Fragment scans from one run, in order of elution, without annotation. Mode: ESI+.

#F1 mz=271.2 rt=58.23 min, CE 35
147.0 143
171.0 78
173.1 50
197.0 34
209.1 55
211.1 39
225.0 40
227.1 56
229.1 158
230.0 59
235.0 67
243.1 61
253.1 999
254.3 39

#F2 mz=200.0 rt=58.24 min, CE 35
68.9 25
82.1 23
82.9 29
83.9 22
92.9 38
96.8 43
98.0 45
107.9 32
112.0 27
122.0 41
157.7 30
158.8 999
172.0 28
182.0 109

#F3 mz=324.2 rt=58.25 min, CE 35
212.0 27
268.1 999

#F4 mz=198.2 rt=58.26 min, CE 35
68.8 483
78.8 210
80.9 466
82.9 856
92.9 423
95.0 430
96.9 999
100.0 362
106.9 460
110.9 410
113.9 337
121.0 431
125.0 217
128.0 217

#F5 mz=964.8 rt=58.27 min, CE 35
270.9 999
683.5 498
832.9 478
857.7 501
907.3 810
909.1 331
910.3 444
925.8 681
946.4 898
964.8 564

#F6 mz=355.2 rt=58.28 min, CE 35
201.1 21
243.3 34
281.7 32
282.5 23
297.0 24
309.1 88
310.2 32
311.1 28
313.7 553
319.3 92
327.2 71
331.7 53
337.1 999

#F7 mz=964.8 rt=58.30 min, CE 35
539.6 190
639.2 277
711.5 699
717.0 790
868.8 555
889.1 245
919.1 999
947.1 156
964.4 175

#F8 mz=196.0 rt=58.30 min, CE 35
95.0 100
134.1 130
135.9 65
137.8 137
138.9 450
154.3 185
155.0 999
161.1 107
165.9 80
168.0 63
175.4 395
178.0 404
179.1 66
181.0 77

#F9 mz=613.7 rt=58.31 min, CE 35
305.4 507
307.3 999
309.3 480
349.4 332
409.9 288
415.4 236
455.2 208
473.6 185
554.7 199
566.9 475
583.4 489
595.3 658
596.2 731
613.8 246

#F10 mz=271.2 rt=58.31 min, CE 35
94.9 46
110.9 37
121.0 39
147.0 195
170.7 30
172.9 31
175.0 32
197.0 39
209.0 41
211.1 58
215.0 48
229.2 182
230.0 37
253.2 999

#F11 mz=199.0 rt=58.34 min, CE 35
68.9 415
80.9 512
82.9 650
92.9 223
94.9 263
96.9 636
99.8 217
106.9 457
110.9 566
120.9 335
128.0 206
157.8 999
163.0 223
181.1 395

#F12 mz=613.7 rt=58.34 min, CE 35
305.4 300
306.2 358
307.3 999
309.2 195
410.0 172
466.2 148
489.6 190
509.4 213
538.5 233
567.8 229
575.2 174
579.9 255
595.9 557
613.6 224

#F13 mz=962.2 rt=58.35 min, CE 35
538.4 343
762.0 330
848.4 342
944.8 999

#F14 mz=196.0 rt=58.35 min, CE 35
83.9 55
90.0 53
111.0 41
111.9 40
113.5 43
133.9 42
138.0 157
138.9 260
148.9 87
151.9 41
154.9 999
167.9 61
175.1 124
177.9 167

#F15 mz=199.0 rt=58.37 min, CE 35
68.9 430
80.8 455
82.9 999
92.9 321
94.9 534
97.0 927
99.9 346
106.9 632
111.0 777
121.0 488
157.9 721
163.1 366
180.2 332
181.1 324

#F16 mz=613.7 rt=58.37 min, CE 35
305.3 472
306.3 830
307.2 458
331.1 195
348.4 209
349.2 192
395.1 348
455.2 641
457.4 185
567.5 364
572.5 166
595.2 999
596.1 500
597.4 208

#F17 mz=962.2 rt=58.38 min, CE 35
757.4 274
788.2 249
847.3 657
857.2 585
888.7 651
897.9 999
905.8 255
962.3 699

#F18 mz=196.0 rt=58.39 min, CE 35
88.8 68
95.9 41
134.0 54
137.0 36
138.2 144
139.0 424
150.1 36
151.0 87
154.8 999
168.0 68
175.2 185
178.1 142
179.1 110
184.0 139

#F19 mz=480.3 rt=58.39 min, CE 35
236.1 298
392.5 495
407.2 417
420.1 379
435.5 619
437.7 598
439.0 700
446.5 307
447.7 517
459.9 323
462.3 999
463.1 947
469.6 297
480.7 450

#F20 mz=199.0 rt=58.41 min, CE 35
68.9 405
71.8 242
80.9 451
82.9 824
92.9 296
95.0 302
96.8 791
106.9 464
110.9 469
113.9 384
121.0 394
128.1 243
157.9 999
181.0 372

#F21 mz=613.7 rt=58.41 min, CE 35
221.2 247
306.3 225
354.5 376
365.4 223
367.6 176
398.2 177
473.3 251
525.1 147
558.0 205
567.7 347
576.9 218
583.6 197
595.4 999
611.3 202

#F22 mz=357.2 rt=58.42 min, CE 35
315.9 69
321.3 99
339.3 999

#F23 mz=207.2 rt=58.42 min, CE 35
88.9 226
106.9 44
122.9 38
133.0 472
145.0 330
149.0 21
150.9 999
161.0 34
162.9 22
165.1 55
165.9 121
179.0 58
189.1 131
192.1 28

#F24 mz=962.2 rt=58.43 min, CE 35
661.9 251
872.1 241
908.3 999
926.1 164
937.3 620
943.3 387
944.1 790
953.3 317

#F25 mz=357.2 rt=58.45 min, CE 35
297.2 23
298.0 31
311.4 31
315.2 28
315.9 78
321.2 121
339.2 999
347.8 27

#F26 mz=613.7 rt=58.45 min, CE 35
305.5 177
306.3 646
307.3 999
309.1 278
341.2 141
349.0 226
455.2 300
473.1 367
572.0 210
577.6 470
586.8 140
593.3 172
595.2 842
596.3 240

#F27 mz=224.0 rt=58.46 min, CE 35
163.9 26
165.0 28
178.1 48
182.8 999
200.8 54
205.9 56
207.1 79
208.0 118

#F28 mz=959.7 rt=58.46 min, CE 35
901.5 400
902.3 602
917.8 879
923.1 354
941.4 999
947.9 672

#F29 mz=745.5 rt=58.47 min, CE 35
309.0 157
311.3 208
397.0 385
471.3 208
529.2 227
547.3 999
587.3 337
611.4 150
615.4 309
628.8 255
655.2 217
709.0 877
727.5 659
745.6 297

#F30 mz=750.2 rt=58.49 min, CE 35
670.6 786
675.6 171
705.8 250
714.2 388
722.7 171
724.2 327
731.8 999
733.1 330
740.4 454

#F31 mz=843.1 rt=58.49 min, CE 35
425.2 495
432.2 661
640.5 945
750.5 679
767.8 605
787.9 999
800.8 443
825.2 365

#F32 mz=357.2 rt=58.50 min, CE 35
187.1 20
245.1 22
263.1 20
311.1 39
315.6 104
316.3 29
321.2 90
339.2 999

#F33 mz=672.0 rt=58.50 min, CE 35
256.7 544
267.2 238
309.1 407
313.8 260
344.0 321
369.3 603
395.1 189
454.9 593
513.2 721
567.1 192
606.9 336
625.4 469
653.3 999
656.6 332

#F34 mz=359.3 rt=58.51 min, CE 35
108.9 34
197.0 27
225.0 28
254.0 27
256.8 42
275.7 32
299.1 23
313.1 102
318.1 87
323.2 173
341.2 999
342.0 25
345.1 21

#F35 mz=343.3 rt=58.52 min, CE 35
307.3 36
325.2 999

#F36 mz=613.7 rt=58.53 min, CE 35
269.3 228
277.4 250
305.5 224
307.1 227
411.2 260
415.1 266
455.1 370
509.4 302
553.7 212
565.1 305
568.0 601
581.6 690
595.1 300
595.9 999

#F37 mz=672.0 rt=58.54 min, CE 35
218.5 331
309.2 257
356.8 365
415.3 503
423.3 275
455.1 671
513.4 346
514.7 245
522.2 302
523.0 639
554.9 441
636.3 999
653.4 998
654.3 351

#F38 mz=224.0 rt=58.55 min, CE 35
165.1 25
182.9 999
195.7 31
200.8 52
205.9 33
207.0 63
208.1 90

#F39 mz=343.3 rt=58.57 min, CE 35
302.0 23
307.2 54
325.2 999

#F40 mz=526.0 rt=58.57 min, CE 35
160.9 313
176.9 910
256.9 407
279.3 380
338.3 350
367.0 722
385.3 748
392.4 334
451.9 368
466.8 414
479.4 297
507.1 999
508.1 354
509.1 645

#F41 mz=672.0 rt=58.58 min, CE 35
309.1 999
397.2 422
455.4 560
470.4 522
483.4 389
513.0 868
524.2 301
554.4 373
611.5 735
625.8 694
626.8 432
630.8 345
653.3 418
661.4 354

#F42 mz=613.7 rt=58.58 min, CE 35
177.0 224
305.6 385
308.6 439
415.3 999
455.0 563
487.2 307
567.9 777
579.3 246
590.7 811
594.9 352
595.9 729
598.9 397
604.8 219
613.7 459

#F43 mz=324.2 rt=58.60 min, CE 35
212.0 33
268.1 999

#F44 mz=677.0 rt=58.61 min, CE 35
345.1 322
369.4 281
489.0 188
531.2 292
567.0 149
628.7 536
630.9 420
636.0 529
638.9 173
641.1 804
658.2 304
659.1 999
665.6 736
668.1 513

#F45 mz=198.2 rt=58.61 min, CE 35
68.9 383
71.9 311
80.9 555
82.9 999
92.9 407
94.9 449
96.9 989
99.9 331
106.9 520
110.8 501
114.0 350
121.0 462
128.0 349
163.1 302

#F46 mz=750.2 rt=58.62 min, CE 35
233.1 207
309.4 125
402.1 292
406.2 174
423.0 208
437.5 341
548.7 209
592.6 125
655.8 321
687.4 94
703.8 773
714.1 732
731.6 411
732.3 999

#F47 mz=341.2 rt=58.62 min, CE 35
134.9 25
161.0 39
173.2 24
175.0 20
247.2 27
283.0 29
295.2 29
297.1 32
300.0 20
305.3 52
323.2 999

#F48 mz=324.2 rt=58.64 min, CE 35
212.1 27
268.1 999

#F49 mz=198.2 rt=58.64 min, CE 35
68.9 459
71.9 246
78.9 244
80.9 528
82.8 999
92.9 496
94.9 576
96.9 973
100.0 350
106.9 569
110.9 430
113.9 493
120.9 795
128.0 259

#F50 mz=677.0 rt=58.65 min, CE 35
344.0 448
380.3 359
419.3 239
425.4 203
519.4 372
573.4 329
599.4 255
629.7 363
635.7 830
638.3 302
641.4 380
657.3 627
658.5 999
676.8 219

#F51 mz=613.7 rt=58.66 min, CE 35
265.1 522
281.2 289
307.4 999
327.2 303
349.1 255
377.5 283
415.0 504
455.3 713
525.5 276
555.5 475
570.7 445
595.5 481
596.2 697
597.2 370

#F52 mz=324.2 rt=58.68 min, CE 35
212.1 34
268.1 999

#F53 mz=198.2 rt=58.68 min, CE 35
68.9 416
78.9 234
80.9 482
82.8 983
85.9 282
92.8 327
95.0 444
96.9 999
99.8 366
106.9 419
111.0 366
113.9 298
120.9 560
128.0 251

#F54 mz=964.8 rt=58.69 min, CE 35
901.0 999
905.6 292
939.5 586
957.5 478

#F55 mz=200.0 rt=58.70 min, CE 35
71.8 23
83.9 27
94.9 21
96.8 23
97.9 59
107.9 22
112.0 21
122.0 32
158.9 999
182.0 57

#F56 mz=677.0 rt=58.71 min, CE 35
320.9 334
353.0 249
459.0 243
504.4 232
516.8 263
535.5 232
606.6 131
622.5 114
638.7 143
640.4 209
641.1 351
652.7 534
658.8 513
659.5 999

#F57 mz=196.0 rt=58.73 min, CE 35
89.8 41
96.7 33
119.0 42
134.0 99
137.8 260
138.9 435
152.0 122
154.2 77
154.9 999
168.1 45
175.3 148
177.9 216
184.2 157
186.8 53

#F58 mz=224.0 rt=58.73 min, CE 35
182.8 999
200.8 39
205.9 43
207.2 98
208.1 80

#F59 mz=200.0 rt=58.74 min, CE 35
80.8 21
96.9 22
111.9 39
158.9 999
182.0 60

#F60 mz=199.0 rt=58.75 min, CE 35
68.9 448
80.7 404
82.9 544
85.9 215
92.9 337
94.9 389
96.8 699
106.9 481
111.0 438
114.0 288
121.0 373
125.0 239
157.9 999
181.1 480

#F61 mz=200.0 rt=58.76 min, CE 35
83.0 21
97.0 28
158.8 999
182.1 27

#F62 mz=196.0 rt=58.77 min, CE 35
94.9 61
114.0 54
133.0 48
133.9 47
138.0 84
139.0 551
151.9 89
154.0 73
154.9 999
168.2 52
175.2 110
178.0 159
184.1 263
186.5 138

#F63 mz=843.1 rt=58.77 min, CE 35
644.8 146
713.5 265
733.5 261
743.1 539
799.1 424
812.0 263
820.7 685
825.4 999
826.9 159

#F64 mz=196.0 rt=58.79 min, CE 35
88.9 63
107.1 27
134.1 46
137.9 76
138.9 346
149.9 33
151.8 96
154.9 999
168.0 36
175.3 233
177.9 241
179.0 27
180.8 43
184.2 52

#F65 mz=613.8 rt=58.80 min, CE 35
195.1 275
221.0 310
305.4 625
306.5 260
307.4 999
337.2 485
380.4 341
415.3 586
455.2 239
567.5 983
572.2 387
580.9 326
595.7 488
601.2 574

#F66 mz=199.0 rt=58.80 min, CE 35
68.9 513
80.9 539
82.9 999
92.9 332
94.8 551
96.9 779
99.9 446
106.9 581
110.8 534
121.0 557
125.0 367
157.1 348
157.9 613
181.1 458

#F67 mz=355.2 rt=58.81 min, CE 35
163.0 35
227.3 28
243.1 31
261.1 38
267.1 28
295.0 22
309.2 53
313.7 450
319.1 47
327.3 39
331.7 39
337.3 999

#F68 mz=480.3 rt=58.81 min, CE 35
217.2 291
251.6 267
298.4 197
420.9 172
422.3 294
425.3 330
435.6 427
437.2 514
449.6 316
452.6 173
459.6 467
462.3 999
463.3 462
468.2 370

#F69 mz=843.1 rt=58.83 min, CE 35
314.0 142
426.6 261
429.0 155
610.3 524
749.4 168
770.6 297
785.8 390
789.1 593
824.5 698
827.9 999

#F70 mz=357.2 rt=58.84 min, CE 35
269.2 27
315.8 92
321.2 131
338.7 77
339.3 999
340.0 22

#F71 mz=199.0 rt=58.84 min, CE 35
68.8 576
80.9 520
82.9 999
92.8 486
94.9 346
97.0 767
99.9 415
107.0 655
111.0 562
121.0 528
158.0 915
163.1 352
180.2 332
181.1 493

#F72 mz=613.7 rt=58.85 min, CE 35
176.9 323
305.2 320
308.5 509
349.4 442
415.2 399
454.9 199
468.5 263
555.4 275
579.2 399
585.4 264
590.1 488
595.1 999
596.2 559
613.4 691

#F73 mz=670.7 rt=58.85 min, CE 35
329.9 132
540.9 107
564.3 185
575.3 124
590.5 189
598.9 247
605.1 154
616.5 150
622.2 272
634.3 150
647.2 156
651.8 631
653.1 999
656.6 149

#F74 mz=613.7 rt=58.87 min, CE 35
306.6 214
307.4 337
349.2 807
357.0 225
490.6 237
566.8 235
567.6 446
579.2 225
582.9 187
593.3 189
594.4 311
595.3 999
596.1 446
613.4 701

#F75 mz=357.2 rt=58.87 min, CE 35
149.2 24
245.2 33
274.1 22
297.2 22
311.2 29
314.8 20
315.9 76
321.2 66
339.2 999
343.4 24

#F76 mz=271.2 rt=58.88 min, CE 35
96.9 39
147.0 82
157.0 52
159.0 34
173.0 34
209.2 41
211.0 66
215.1 40
229.1 122
230.0 74
242.9 61
250.7 37
253.1 999
271.0 70

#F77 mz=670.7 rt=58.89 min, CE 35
213.4 364
275.3 248
366.9 328
444.0 418
513.0 161
541.3 165
580.5 178
583.7 282
613.7 255
626.8 292
629.2 235
651.0 176
651.8 244
652.9 999

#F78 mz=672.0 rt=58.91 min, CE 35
220.8 311
397.2 521
405.1 252
415.3 625
455.2 999
463.2 212
583.6 305
625.7 302
634.8 270
637.2 316
645.1 464
650.4 296
653.8 386
654.8 212

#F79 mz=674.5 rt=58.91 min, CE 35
299.0 224
351.3 304
398.5 133
460.1 356
498.9 200
532.3 370
542.8 233
553.2 453
576.8 135
625.9 192
628.0 508
636.2 999
657.4 708
674.4 265

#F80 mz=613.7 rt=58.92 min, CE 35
305.2 282
306.4 257
307.5 999
308.4 210
349.1 297
413.4 230
415.3 347
455.2 322
509.6 252
568.9 203
577.2 343
595.8 962
597.6 346
605.4 393

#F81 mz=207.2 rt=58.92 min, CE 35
88.8 213
106.9 41
132.9 613
144.9 365
147.1 39
148.9 34
151.0 999
161.0 48
165.0 47
165.9 227
179.0 75
189.1 179

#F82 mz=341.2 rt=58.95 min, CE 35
121.0 33
135.1 20
149.1 21
247.2 48
267.2 24
281.2 42
283.1 24
305.2 50
323.2 999

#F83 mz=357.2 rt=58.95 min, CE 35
245.2 33
311.1 28
315.9 118
321.1 46
337.4 21
339.2 999

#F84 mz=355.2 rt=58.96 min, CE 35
229.1 21
249.0 21
267.1 23
282.3 68
283.1 32
295.2 28
297.2 37
309.2 35
311.3 28
313.9 605
319.2 44
327.3 20
331.8 47
337.2 999

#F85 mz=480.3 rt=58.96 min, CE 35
270.3 280
284.5 348
305.0 350
315.2 426
418.5 327
422.0 374
434.0 320
439.0 912
439.9 331
444.2 251
453.2 316
461.3 235
462.2 999
463.4 382

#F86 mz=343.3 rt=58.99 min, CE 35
307.2 33
325.2 999

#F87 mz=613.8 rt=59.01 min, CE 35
305.4 672
306.2 503
307.5 999
349.5 431
415.3 741
428.3 461
454.8 500
472.2 889
473.0 870
543.3 429
567.3 543
576.7 443
595.5 592
601.2 397

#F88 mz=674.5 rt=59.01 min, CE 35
290.2 494
336.5 537
351.6 388
578.3 292
593.6 543
594.2 544
617.1 290
628.2 405
636.2 466
650.5 492
655.9 418
656.8 530
659.9 249
661.1 999

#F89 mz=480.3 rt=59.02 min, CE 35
227.3 212
236.7 369
362.1 171
393.1 342
417.0 179
420.6 297
434.4 375
436.4 211
442.0 183
458.1 299
462.3 761
463.3 999
465.6 177
471.9 170

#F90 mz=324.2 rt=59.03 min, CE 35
212.1 30
268.1 999

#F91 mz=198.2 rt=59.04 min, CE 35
68.9 465
80.9 480
82.9 998
92.9 499
94.9 445
97.0 999
99.9 327
107.0 598
110.8 460
114.0 355
121.0 616
125.0 295
128.0 305
180.0 238

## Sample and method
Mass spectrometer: LTQ-FT (Thermo Fisher Scientific)
Sample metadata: blank injection
Title: LC-MS analysis of 15 vegetables and fruits
